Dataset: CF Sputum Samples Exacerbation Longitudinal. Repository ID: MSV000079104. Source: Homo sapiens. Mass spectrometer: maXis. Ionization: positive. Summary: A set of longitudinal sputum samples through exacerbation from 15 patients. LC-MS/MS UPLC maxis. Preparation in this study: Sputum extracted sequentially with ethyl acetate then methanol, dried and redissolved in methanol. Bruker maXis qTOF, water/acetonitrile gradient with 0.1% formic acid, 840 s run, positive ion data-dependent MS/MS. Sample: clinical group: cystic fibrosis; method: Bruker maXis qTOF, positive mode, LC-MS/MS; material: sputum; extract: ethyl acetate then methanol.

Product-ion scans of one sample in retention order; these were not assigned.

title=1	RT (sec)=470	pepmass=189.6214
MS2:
149.1214: 999;
174.9700: 402;
154.9843: 390;
105.0714: 383;
163.9556: 383;
176.1408: 371;
159.1044: 358;
133.0651: 352;
170.9602: 352;
147.1115: 327;
129.9908: 314;
119.0884: 308;
134.0910: 295;
155.0835: 295;
185.0895: 276;
134.9451: 270;
132.9297: 245;
131.9335: 226;
107.0843: 138;
181.0209: 126;
179.2047: 69

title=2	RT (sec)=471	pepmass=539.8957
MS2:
478.3334: 999;
104.1098: 806;
399.7760: 619;
451.4949: 470;
479.3318: 466;
489.4889: 466;
507.5042: 459;
498.4956: 403;
339.2280: 380;
443.5231: 309;
358.1349: 272;
538.3000: 272;
365.2504: 265;
419.2627: 265;
508.0096: 254;
401.7664: 250;
409.2766: 246;
434.2175: 246;
471.1846: 246;
349.2012: 239;
481.3694: 239;
408.7828: 235

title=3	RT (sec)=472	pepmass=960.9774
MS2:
569.2283: 999;
756.5670: 599;
553.2543: 593;
956.9877: 412;
858.8522: 387;
554.2917: 380;
851.6063: 380;
808.5828: 348;
228.1833: 316;
378.2348: 316;
809.6357: 316;
626.5280: 303;
850.6657: 303;
431.3979: 297;
763.8501: 297;
815.1550: 290;
897.5208: 290;
860.6904: 271;
555.2855: 264;
572.2015: 264;
602.8598: 251;
704.3754: 251

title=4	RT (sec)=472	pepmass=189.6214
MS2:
149.1233: 999;
134.1012: 533;
127.9521: 481;
146.0826: 481;
147.9309: 444;
138.0935: 414;
150.1150: 407;
134.9451: 274;
143.9472: 207

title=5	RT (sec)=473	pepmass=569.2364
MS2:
569.2377: 999;
504.3400: 78;
435.2009: 72;
153.9010: 62;
392.8648: 60;
121.1036: 59;
357.2278: 59;
447.4042: 59;
223.1250: 58;
321.2305: 58;
153.1021: 57;
420.7951: 55;
503.2660: 55;
397.2714: 54;
419.2778: 54;
425.8028: 53;
531.9285: 52;
292.9199: 51;
467.8124: 51;
525.2208: 51;
469.1478: 49;
471.2019: 49

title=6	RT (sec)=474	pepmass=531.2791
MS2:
119.0866: 999;
135.0838: 186;
120.0900: 150;
263.1281: 150;
133.0658: 94;
133.1019: 92;
235.1501: 88;
366.6553: 82;
207.1029: 70;
121.0970: 68;
313.2093: 67;
331.2195: 66;
397.2199: 65;
425.8315: 65;
171.0149: 64;
177.1088: 63;
99.0385: 62;
529.3779: 60;
111.0429: 59;
279.0912: 59;
449.7774: 59;
115.0532: 58

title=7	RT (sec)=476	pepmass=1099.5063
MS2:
569.2339: 999;
570.2342: 635;
569.4104: 217;
985.6611: 185;
572.8062: 172;
564.4491: 166;
571.2382: 166;
1008.7946: 166;
129.9885: 163;
1027.4895: 163;
821.7538: 156;
808.5771: 150;
941.1819: 147;
705.8234: 140;
782.5488: 140;
858.3566: 140;
569.5624: 131;
757.6035: 131;
408.7898: 128;
559.6884: 128;
641.8287: 124;
572.2491: 121

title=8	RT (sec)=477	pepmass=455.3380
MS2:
455.3390: 999;
274.1659: 169;
261.9832: 164;
123.0805: 154;
322.1443: 154;
177.0612: 152;
313.2045: 149;
343.1951: 147;
240.9380: 144;
320.8989: 139;
453.3001: 139;
341.2034: 137;
214.0948: 134;
371.2348: 134;
425.1829: 134;
322.2193: 132;
110.0829: 129;
285.8813: 129;
299.1966: 129;
350.0013: 129;
241.9214: 127;
332.2163: 127

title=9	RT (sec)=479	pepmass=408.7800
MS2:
331.2164: 999;
313.2096: 422;
295.2018: 411;
349.2347: 363;
189.1649: 344;
356.1528: 288;
147.1151: 284;
315.2378: 280;
334.8696: 280;
244.7340: 276;
95.0879: 265;
332.2235: 265;
371.2540: 257;
374.6631: 257;
300.9168: 245;
154.9670: 241;
384.2501: 241;
184.0713: 237;
272.9381: 237;
302.8948: 233;
365.9049: 233;
354.2511: 229

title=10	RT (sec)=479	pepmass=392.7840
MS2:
149.0245: 999;
313.2052: 790;
331.2174: 557;
231.1208: 361;
322.2158: 361;
355.2407: 357;
368.1981: 314;
157.0151: 309;
270.1669: 304;
120.9919: 300;
335.2157: 300;
150.0224: 295;
222.0235: 295;
274.1824: 295;
357.2334: 290;
371.2737: 290;
362.7634: 285;
343.1914: 281;
292.9062: 276;
109.1058: 271;
120.0873: 271;
349.1045: 266

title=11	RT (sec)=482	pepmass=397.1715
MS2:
147.1184: 999;
339.2248: 797;
148.1190: 473;
365.1468: 421;
189.1678: 394;
313.2118: 256;
161.1333: 219;
331.2181: 211;
321.2131: 202;
357.2340: 177;
338.1297: 161;
331.8936: 136;
365.2314: 131;
365.2733: 131;
365.0413: 127;
295.1911: 125;
312.9064: 121;
317.2054: 121;
367.6506: 121;
322.2134: 115;
356.1434: 115;
386.1875: 115

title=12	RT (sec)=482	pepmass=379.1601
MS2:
147.1174: 999;
148.1209: 440;
161.1379: 377;
312.9135: 332;
294.1952: 303;
311.1908: 236;
189.1649: 204;
158.0768: 198;
147.0729: 191;
276.8913: 163;
313.2133: 153;
370.9894: 153;
289.9132: 150;
239.1096: 147;
303.1789: 147;
295.1989: 144;
314.9128: 144;
147.1429: 140;
377.2253: 140;
333.8943: 131;
341.1887: 131;
247.1716: 128

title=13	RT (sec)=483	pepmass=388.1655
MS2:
295.1954: 999;
345.2104: 948;
147.1159: 909;
149.0228: 813;
363.2262: 628;
272.9217: 525;
270.7332: 487;
314.2155: 461;
167.0355: 435;
370.2691: 429;
161.1342: 410;
221.0815: 403;
148.1196: 391;
338.1627: 391;
343.2019: 378;
365.1458: 371;
380.2308: 365;
279.1345: 359;
152.0770: 352;
296.1989: 352;
347.2181: 352;
371.2578: 346

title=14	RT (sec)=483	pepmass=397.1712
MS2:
339.2246: 999;
147.1194: 837;
321.2149: 592;
316.9467: 197;
304.8062: 192;
137.1340: 190;
313.2087: 185;
349.2235: 180;
330.8755: 175;
371.2617: 170;
322.2159: 167;
123.1335: 165;
237.2116: 165;
365.1367: 165;
135.1139: 160;
326.2221: 157;
361.2488: 157;
308.1894: 155;
158.9688: 152;
262.9150: 152;
276.9476: 152;
208.0061: 147

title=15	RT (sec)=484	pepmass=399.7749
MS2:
339.2239: 999;
321.2115: 890;
331.2226: 591;
357.2371: 490;
340.2310: 367;
313.2087: 363;
322.2141: 233;
147.1203: 219;
295.1965: 219;
374.1663: 189;
112.9928: 185;
127.1452: 176;
367.3377: 173;
148.1222: 155;
184.0762: 155;
358.1612: 155;
156.1410: 150;
368.1583: 146;
327.8993: 144;
216.9845: 141;
333.2146: 139;
95.0898: 137

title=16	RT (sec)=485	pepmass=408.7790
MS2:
147.1163: 999;
292.9062: 811;
334.8587: 796;
331.2206: 709;
184.0748: 680;
242.9253: 507;
313.2098: 470;
318.8807: 470;
299.8993: 463;
197.9945: 442;
303.1897: 442;
339.2725: 442;
322.9092: 427;
296.2024: 405;
316.2209: 405;
406.3349: 391;
362.2632: 384;
339.2285: 376;
340.2182: 376;
295.1924: 369;
315.2236: 369;
338.2358: 369

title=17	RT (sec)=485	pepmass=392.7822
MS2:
339.2264: 999;
345.2115: 829;
367.1977: 717;
321.2188: 582;
149.0233: 441;
362.2714: 429;
385.2128: 388;
174.9568: 382;
313.2089: 382;
346.0732: 382;
325.2021: 376;
285.1818: 359;
319.3464: 353;
175.1464: 341;
370.2653: 341;
337.2089: 329;
346.9067: 329;
390.8950: 329;
338.2139: 323;
363.1236: 323;
149.0975: 317;
184.0728: 311

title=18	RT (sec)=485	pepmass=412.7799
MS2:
339.2233: 999;
321.2147: 470;
301.1461: 404;
337.2055: 391;
357.2281: 352;
316.8511: 319;
338.2066: 315;
340.2246: 309;
371.7757: 250;
212.1164: 246;
366.1677: 240;
343.1994: 230;
361.2563: 223;
272.1496: 217;
307.8680: 217;
136.9313: 210;
383.2832: 207;
369.6720: 200;
222.0294: 197;
303.1477: 197;
303.1927: 197;
411.2340: 197

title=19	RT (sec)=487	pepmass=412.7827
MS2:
339.2248: 999;
321.2122: 622;
343.2098: 314;
357.2256: 314;
322.2158: 305;
301.1490: 296;
337.2123: 249;
331.2221: 243;
283.1722: 221;
163.0156: 218;
251.1265: 209;
358.3609: 205;
295.2039: 202;
314.2068: 202;
340.2252: 202;
321.3625: 199;
323.2598: 199;
358.2554: 190;
371.2808: 190;
242.9967: 187;
194.9456: 174;
137.0571: 171

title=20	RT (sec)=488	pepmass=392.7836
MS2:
331.2211: 999;
339.2304: 676;
367.2028: 554;
371.2630: 519;
149.0242: 476;
321.2137: 340;
371.7757: 310;
343.2135: 288;
249.9327: 284;
364.0495: 284;
334.8878: 279;
121.1014: 270;
270.1833: 262;
380.2812: 253;
391.2452: 253;
258.0425: 249;
362.7672: 244;
317.2374: 240;
357.1676: 240;
362.2329: 240;
95.0452: 222;
265.1139: 222

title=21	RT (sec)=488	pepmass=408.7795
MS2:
331.2167: 999;
313.2076: 896;
184.0716: 666;
295.2009: 593;
302.8878: 527;
339.2230: 502;
303.1927: 436;
365.2809: 424;
382.1269: 412;
121.0357: 394;
323.2247: 394;
296.8843: 381;
382.8703: 375;
270.0721: 369;
363.1910: 363;
253.1427: 351;
214.1065: 345;
135.0075: 339;
358.2403: 333;
406.4304: 333;
355.2482: 327;
123.0408: 321

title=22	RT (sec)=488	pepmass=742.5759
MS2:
184.0756: 999;
742.5803: 227;
683.5014: 190;
599.5182: 95;
605.5572: 90;
537.5290: 79;
682.4943: 74;
351.2982: 73;
680.4855: 72;
281.2799: 66;
314.2703: 63;
681.4890: 63;
224.2442: 61;
684.4977: 61;
185.0816: 60;
662.7387: 57;
740.5712: 57;
344.2799: 56;
366.1334: 54;
146.9823: 53;
563.7637: 53;
563.0740: 52

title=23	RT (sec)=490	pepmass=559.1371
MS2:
301.2155: 999;
302.2164: 559;
559.1342: 466;
297.1415: 179;
478.3361: 179;
420.8237: 174;
156.0217: 155;
373.1968: 148;
361.8580: 144;
207.9860: 141;
319.1828: 141;
287.6844: 139;
305.0009: 134;
503.1321: 134;
313.3290: 132;
200.9233: 130;
309.9037: 127;
439.7840: 125;
490.3975: 125;
313.2104: 123;
284.8861: 121;
430.7946: 121

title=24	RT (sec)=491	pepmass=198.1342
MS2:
174.9741: 999;
195.0067: 482;
95.0898: 448;
138.9696: 448;
178.9783: 441;
142.0173: 434;
75.0178: 420;
97.9916: 386;
156.9641: 365;
138.9472: 358;
166.9635: 351;
139.9567: 331;
170.0922: 331;
109.1037: 310;
191.0143: 303;
140.9686: 276;
176.9844: 276;
102.0055: 110

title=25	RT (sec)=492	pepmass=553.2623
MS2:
331.2215: 999;
553.2595: 995;
313.2177: 851;
300.8857: 396;
332.2221: 344;
295.1995: 336;
314.2104: 336;
257.2464: 312;
294.7347: 288;
332.2490: 280;
409.2043: 264;
162.0474: 256;
206.0874: 252;
425.3184: 252;
346.2101: 248;
477.4085: 244;
530.8320: 244;
260.1536: 232;
104.1209: 224;
184.0755: 224;
316.3872: 224;
305.2129: 220

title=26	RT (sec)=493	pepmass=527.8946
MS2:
478.3354: 999;
339.2210: 529;
313.2108: 437;
479.3330: 314;
379.7845: 301;
379.2636: 281;
332.2381: 275;
321.2070: 271;
409.7641: 248;
295.2044: 245;
403.9755: 235;
498.7757: 222;
272.1544: 218;
493.2751: 218;
507.3505: 205;
353.2293: 202;
451.5053: 199;
399.7735: 195;
380.2929: 192;
504.3497: 192;
380.0445: 189;
492.3650: 185

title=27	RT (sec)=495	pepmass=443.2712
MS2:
341.2385: 999;
323.2289: 878;
359.2478: 762;
360.2572: 428;
342.2461: 269;
377.2642: 247;
324.2333: 165;
155.0339: 160;
112.9906: 155;
124.1160: 155;
361.2509: 150;
111.0812: 135;
222.9021: 135;
320.8419: 133;
349.1715: 128;
343.2439: 126;
321.2144: 123;
367.1775: 123;
233.9675: 111;
331.8900: 111;
163.0150: 109;
177.0108: 109

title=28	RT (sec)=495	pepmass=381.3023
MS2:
112.0280: 999;
313.2077: 482;
131.0029: 387;
360.2543: 375;
121.0360: 337;
341.2389: 337;
324.2325: 333;
359.2525: 333;
327.2185: 321;
225.0602: 310;
285.1650: 256;
324.4022: 256;
114.0252: 237;
223.0383: 230;
312.1957: 230;
381.3026: 226;
136.9266: 218;
302.2301: 214;
149.0162: 207;
224.0624: 199;
267.1561: 199;
332.2308: 199

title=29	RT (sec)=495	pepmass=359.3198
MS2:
95.0864: 999;
109.1020: 767;
137.1333: 640;
123.1187: 613;
111.1176: 480;
207.1373: 370;
286.2852: 326;
341.3431: 320;
109.1343: 309;
235.1654: 309;
269.2845: 292;
325.2092: 287;
93.0726: 276;
268.3056: 276;
97.1054: 265;
98.1039: 265;
316.2067: 254;
149.0101: 248;
181.0316: 248;
249.2630: 248;
105.0673: 237;
229.2216: 237

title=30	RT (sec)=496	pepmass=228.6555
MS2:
131.0071: 999;
112.9897: 967;
157.0251: 524;
45.9935: 491;
227.1503: 475;
118.9516: 459;
204.1606: 451;
125.1291: 419;
163.9632: 411;
149.1218: 395;
211.0684: 395;
149.0125: 387;
181.0531: 387;
145.1076: 346;
109.1058: 338;
122.9989: 330;
182.0533: 330;
152.9520: 242;
67.9084: 129

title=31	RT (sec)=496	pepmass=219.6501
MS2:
131.0031: 999;
149.0120: 413;
112.9925: 236;
98.9782: 231;
132.0038: 226;
156.0515: 169;
180.9513: 169;
115.0233: 166;
142.1169: 153;
109.0996: 150;
152.9520: 148;
167.0227: 143;
172.0314: 138;
132.9504: 135;
96.0899: 119;
119.0059: 114;
110.9764: 96;
100.9790: 78;
150.0126: 73

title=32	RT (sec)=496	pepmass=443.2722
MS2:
341.2393: 999;
359.2524: 642;
323.2267: 503;
112.9951: 351;
342.2485: 320;
360.2499: 232;
324.2382: 158;
441.3087: 147;
177.0088: 141;
379.2806: 141;
361.2578: 136;
119.0080: 130;
364.2672: 128;
196.0336: 119;
131.0040: 111;
325.2426: 110;
149.1340: 108;
377.2598: 108;
386.2775: 108;
395.2668: 108;
155.0463: 106;
237.1074: 106

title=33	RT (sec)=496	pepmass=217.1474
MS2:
131.0011: 999;
149.0119: 441;
151.1067: 283;
112.9912: 279;
193.0800: 275;
203.0588: 270;
109.0601: 262;
107.0884: 254;
201.2535: 241;
175.0753: 237;
100.9920: 233;
111.1190: 233;
72.9109: 200;
105.0327: 187;
97.9640: 183;
214.1240: 175;
127.0016: 171

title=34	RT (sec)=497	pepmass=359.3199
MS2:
341.2465: 999;
95.0865: 845;
339.2250: 623;
109.1021: 603;
193.1574: 537;
112.9897: 476;
191.0665: 449;
113.0045: 442;
357.2202: 442;
321.2132: 429;
246.9120: 416;
255.1224: 402;
125.1002: 396;
301.1723: 396;
136.9406: 375;
149.0125: 375;
259.1370: 375;
130.9991: 369;
89.0579: 362;
137.1293: 355;
295.2030: 349;
98.9732: 342

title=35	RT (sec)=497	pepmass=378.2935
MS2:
112.0292: 999;
223.0521: 757;
245.1590: 734;
341.2393: 361;
246.1644: 315;
339.2263: 310;
312.9230: 293;
359.2593: 290;
324.2302: 235;
323.2258: 230;
224.0565: 227;
187.0277: 204;
225.0622: 182;
131.0036: 177;
149.0176: 172;
161.0836: 172;
137.1316: 164;
226.0449: 159;
121.0323: 154;
310.9206: 149;
95.0820: 144;
169.1902: 144

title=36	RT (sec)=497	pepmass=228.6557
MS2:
131.0045: 999;
149.0146: 611;
227.0963: 445;
99.9935: 383;
167.0252: 368;
130.9842: 347;
107.0843: 305;
143.9568: 280;
100.9530: 274;
178.9038: 254;
209.0781: 254;
128.0872: 228;
127.0106: 217;
125.0579: 207;
145.1052: 207;
95.0879: 160

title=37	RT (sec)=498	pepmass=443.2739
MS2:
341.2384: 999;
359.2506: 341;
323.2292: 264;
321.2104: 208;
215.1094: 158;
182.0452: 156;
362.8809: 145;
95.0879: 138;
357.2315: 136;
252.0988: 131;
299.1862: 127;
343.2172: 127;
177.0082: 124;
345.2487: 124;
359.2014: 122;
384.0629: 122;
360.2546: 113;
137.0245: 111;
340.2189: 111;
435.1179: 111;
257.1545: 108;
441.3335: 108

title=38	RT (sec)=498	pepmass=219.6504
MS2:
131.0005: 999;
170.1130: 279;
95.0902: 253;
198.9647: 224;
199.0745: 224;
190.0445: 217;
149.0173: 213;
133.0009: 209;
153.9628: 206;
178.9650: 198;
191.1821: 198;
197.0184: 191;
123.1159: 184;
172.0288: 147;
112.9901: 143;
158.9262: 136;
156.0490: 132;
141.0016: 121;
157.0126: 121;
194.1212: 99;
209.0810: 70

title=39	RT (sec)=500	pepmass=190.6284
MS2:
149.1248: 999;
133.0881: 865;
134.0958: 829;
140.0320: 658;
128.0197: 609;
159.0943: 609;
163.0801: 512;
116.9458: 463

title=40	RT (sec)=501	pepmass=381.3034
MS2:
323.2284: 999;
131.0035: 966;
360.2520: 854;
149.0162: 725;
341.2376: 692;
112.0309: 630;
321.2127: 452;
324.2378: 448;
342.2452: 427;
363.2350: 390;
307.1317: 270;
325.2415: 270;
114.0287: 261;
381.2977: 249;
134.9963: 245;
340.2372: 245;
133.9965: 240;
165.1759: 232;
199.1331: 232;
273.1388: 224;
326.2317: 224;
169.1177: 211

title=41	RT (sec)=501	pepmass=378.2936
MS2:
245.1614: 999;
223.0509: 658;
112.0296: 626;
341.2370: 426;
359.2500: 408;
131.0037: 377;
254.1667: 330;
378.2954: 327;
341.3092: 315;
323.2297: 272;
217.1456: 174;
342.2455: 171;
360.2569: 117;
123.1170: 108;
342.3091: 101;
324.2328: 97;
208.1377: 95;
267.2658: 85;
97.1005: 84;
95.0859: 76;
286.2852: 69;
308.7137: 68

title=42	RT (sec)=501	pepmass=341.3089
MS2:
123.1188: 999;
109.1004: 916;
97.1044: 866;
99.0812: 566;
184.0787: 566;
117.0922: 524;
232.1203: 516;
102.0920: 508;
124.1227: 483;
95.0845: 475;
316.9290: 458;
183.0805: 450;
293.1720: 433;
107.0884: 425;
185.0976: 408;
178.0291: 400;
105.0816: 391;
167.1410: 391;
267.2634: 383;
103.0777: 358;
227.1683: 358;
224.9063: 341

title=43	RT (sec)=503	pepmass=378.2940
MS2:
245.1632: 999;
112.0284: 733;
378.2944: 539;
223.0509: 480;
359.2519: 368;
131.0019: 320;
323.2285: 311;
341.2406: 291;
341.3055: 276;
254.1705: 177;
217.1476: 172;
342.2453: 158;
149.0138: 124;
267.2708: 120;
109.1043: 114;
121.0346: 106;
324.2340: 104;
134.9982: 100;
226.1542: 95;
246.1677: 95;
342.3081: 92;
224.0525: 88

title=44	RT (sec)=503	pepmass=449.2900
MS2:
381.2994: 999;
251.1139: 407;
363.2450: 367;
382.3016: 351;
359.2558: 346;
324.2446: 341;
353.1881: 311;
287.1412: 296;
235.1013: 286;
301.1551: 281;
327.2149: 276;
139.0095: 271;
342.2298: 271;
134.9959: 266;
222.1184: 266;
346.3286: 256;
381.4425: 246;
329.2474: 226;
323.2240: 206;
447.3537: 201;
149.1316: 196;
365.2581: 196

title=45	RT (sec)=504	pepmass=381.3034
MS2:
342.2433: 999;
131.0043: 788;
341.2350: 697;
149.0182: 535;
323.2333: 491;
359.2480: 427;
223.0477: 394;
378.2697: 394;
112.0282: 367;
324.2275: 367;
150.0187: 346;
223.1042: 346;
345.2369: 346;
360.2504: 346;
114.0276: 340;
283.1588: 330;
206.9311: 313;
297.9036: 308;
95.0862: 292;
204.1037: 259;
291.1615: 259;
112.9918: 254

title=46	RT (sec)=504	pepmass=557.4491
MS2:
378.2934: 999;
378.7959: 514;
379.2972: 147;
380.2881: 76;
380.7876: 44;
378.9062: 32;
245.1613: 30

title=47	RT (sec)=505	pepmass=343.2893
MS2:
184.0756: 999;
264.2717: 599;
265.2733: 283;
123.1212: 124;
125.0060: 118;
266.2753: 97;
241.2422: 94;
332.1256: 94;
227.1923: 90;
341.3081: 88;
138.0654: 87;
285.2759: 87;
256.2651: 78;
143.0128: 71;
258.9416: 71;
287.2693: 71;
341.2696: 71;
185.0788: 67;
250.1183: 60;
217.1927: 53;
276.0905: 53;
184.9785: 48

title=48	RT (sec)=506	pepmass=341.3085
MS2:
264.2715: 999;
184.0751: 781;
125.0036: 400;
112.9897: 386;
166.0675: 336;
326.1790: 311;
265.2681: 292;
229.1042: 252;
209.1615: 242;
331.2159: 242;
111.0833: 237;
266.2818: 208;
243.1394: 203;
109.1058: 183;
224.9123: 183;
264.3206: 153;
323.2204: 139

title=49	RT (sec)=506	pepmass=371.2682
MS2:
371.2666: 999;
162.9475: 902;
362.2619: 880;
222.0229: 642;
362.7651: 639;
240.0359: 613;
342.2261: 449;
248.1506: 435;
264.2708: 423;
184.0742: 342;
164.9612: 271;
369.3037: 271;
341.2245: 249;
146.9812: 241;
236.9235: 241;
104.0397: 238;
256.1470: 234;
258.0390: 230;
244.0246: 227;
252.1494: 227;
149.1388: 223;
180.9623: 219

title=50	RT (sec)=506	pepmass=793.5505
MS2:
725.5604: 999;
184.0750: 643;
666.4872: 429;
726.5652: 358;
735.5383: 150;
667.4870: 136;
186.0866: 129;
727.5685: 128;
733.5145: 118;
542.4960: 118;
728.5390: 105;
736.5494: 101;
723.5131: 77;
605.5526: 76;
359.0280: 61;
613.5363: 61;
734.5158: 60;
606.5523: 58;
563.1968: 57;
526.3525: 57;
668.4807: 55;
146.9839: 54

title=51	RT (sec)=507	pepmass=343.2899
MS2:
184.0759: 999;
264.2721: 435;
265.2746: 183;
185.0786: 77;
254.9412: 76;
266.2817: 67;
112.9939: 66;
109.0975: 65;
341.4019: 60;
234.8908: 58;
326.1790: 58;
341.1216: 58;
144.9279: 56;
248.9426: 55;
267.1463: 55;
256.2585: 49;
186.0860: 48;
240.2342: 46;
341.1593: 43;
341.3100: 39;
297.2239: 32

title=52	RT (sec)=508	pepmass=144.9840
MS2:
131.0639: 999;
121.9681: 440;
132.0684: 440;
124.0207: 416;
133.9643: 264;
131.9586: 160

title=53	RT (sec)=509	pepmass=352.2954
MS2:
184.0761: 999;
264.2707: 610;
265.2772: 101;
185.0769: 67;
125.0014: 59

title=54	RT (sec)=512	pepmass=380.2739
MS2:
112.0411: 999;
295.9010: 631;
347.2367: 631;
231.1511: 599;
252.0830: 599;
107.9696: 579;
158.9613: 568;
249.0493: 558;
372.3285: 547;
249.1530: 536;
265.2825: 536;
178.9570: 526;
321.2056: 526;
318.0532: 515;
278.8951: 505;
295.2034: 484;
302.9260: 463;
364.3175: 463;
179.0769: 431;
333.1674: 410;
277.1430: 400;
313.2022: 400

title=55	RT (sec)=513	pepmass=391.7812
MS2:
362.2641: 999;
371.2693: 943;
371.7711: 570;
362.7629: 452;
380.2703: 281;
372.2747: 257;
149.0278: 227;
264.2681: 201;
258.0458: 188;
222.0231: 179;
248.1540: 165;
380.7785: 160;
239.1471: 153;
362.3739: 150;
372.7687: 135;
356.2712: 128;
240.0339: 115;
389.2873: 109;
253.1553: 108;
123.1269: 106;
252.1557: 105;
182.9782: 101

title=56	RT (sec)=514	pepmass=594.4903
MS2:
594.4910: 999;
104.1081: 720;
313.3149: 240;
563.5652: 237;
454.8268: 216;
105.1122: 212;
491.6985: 205;
381.2948: 202;
563.3149: 202;
200.9543: 198;
465.2419: 195;
519.3491: 195;
423.8585: 188;
322.2158: 185;
328.0363: 185;
226.9584: 181;
241.9245: 181;
365.1630: 181;
294.2498: 178;
184.0772: 174;
141.0915: 171;
125.0011: 167

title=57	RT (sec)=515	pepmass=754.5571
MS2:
184.0740: 999;
725.5648: 496;
146.9841: 302;
695.4752: 213;
697.4839: 169;
726.5587: 169;
752.5375: 169;
723.5135: 145;
752.6022: 143;
668.4954: 140;
571.4729: 137;
542.4959: 130;
667.4953: 119;
666.4866: 116;
478.3299: 115;
313.2903: 113;
570.4414: 111;
262.9312: 105;
573.4756: 103;
364.0305: 102;
415.2208: 100;
609.2584: 100

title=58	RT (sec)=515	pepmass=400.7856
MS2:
313.2084: 999;
371.2728: 918;
371.7646: 744;
339.2220: 727;
362.2652: 527;
194.9384: 521;
357.2381: 489;
371.4304: 418;
245.1545: 386;
104.1107: 358;
129.9885: 342;
265.2682: 337;
379.2496: 331;
388.2514: 320;
162.9480: 315;
331.2081: 315;
184.0751: 299;
399.2652: 288;
383.3300: 271;
109.1037: 266;
295.1880: 266;
361.2299: 266

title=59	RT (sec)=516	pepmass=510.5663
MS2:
510.5633: 999;
184.0745: 330;
371.7665: 272;
371.2662: 199;
107.0863: 174;
283.3163: 174;
477.2757: 164;
492.5594: 156;
505.3755: 154;
164.9918: 151;
303.1858: 148;
257.1481: 138;
371.1773: 138;
107.9654: 136;
128.9604: 136;
316.1819: 136;
452.0933: 136;
501.2367: 136;
413.7297: 133;
191.0555: 131;
255.2909: 131;
508.5803: 131

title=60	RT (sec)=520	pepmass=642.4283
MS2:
639.9444: 999;
319.1224: 823;
104.1098: 783;
249.1687: 783;
640.4177: 769;
226.9614: 756;
357.1488: 756;
575.1139: 743;
472.1052: 716;
304.9001: 702;
527.8375: 689;
360.9008: 621;
204.0895: 608;
505.8320: 608;
529.8558: 608;
200.1342: 594;
506.2841: 594;
584.4294: 594;
158.9613: 581;
330.9190: 581;
135.0514: 567;
470.8693: 567

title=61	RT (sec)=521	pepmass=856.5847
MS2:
856.5794: 999;
725.5633: 412;
666.4918: 297;
787.5240: 297;
726.5655: 270;
725.0449: 218;
790.5524: 218;
104.1062: 198;
460.2458: 198;
599.5172: 191;
618.4642: 191;
667.5018: 191;
242.9253: 185;
448.9210: 175;
291.0189: 171;
703.5622: 171;
723.4977: 171;
515.8989: 168;
787.5594: 162;
809.5042: 162;
844.7149: 162;
282.9713: 158

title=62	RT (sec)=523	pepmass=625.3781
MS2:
264.2698: 999;
622.0383: 549;
623.0381: 403;
616.8759: 337;
520.5143: 328;
616.3786: 301;
616.2588: 237;
138.0598: 182;
458.8612: 171;
168.0660: 168;
498.2646: 168;
622.8472: 166;
502.5045: 163;
282.2855: 160;
521.5052: 157;
265.2773: 146;
186.0818: 144;
256.2649: 144;
568.1573: 144;
144.0619: 141;
355.0307: 141;
366.1415: 141

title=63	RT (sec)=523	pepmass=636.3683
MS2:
226.9548: 999;
634.3723: 634;
633.3723: 527;
636.3647: 380;
104.1067: 320;
447.3874: 309;
279.0513: 304;
633.8672: 294;
415.2289: 289;
366.1714: 279;
266.0707: 269;
344.0989: 269;
521.5284: 269;
634.4493: 269;
634.7142: 269;
159.9666: 264;
438.0078: 264;
469.8464: 264;
168.0716: 259;
265.1010: 259;
362.9352: 259;
480.8194: 238
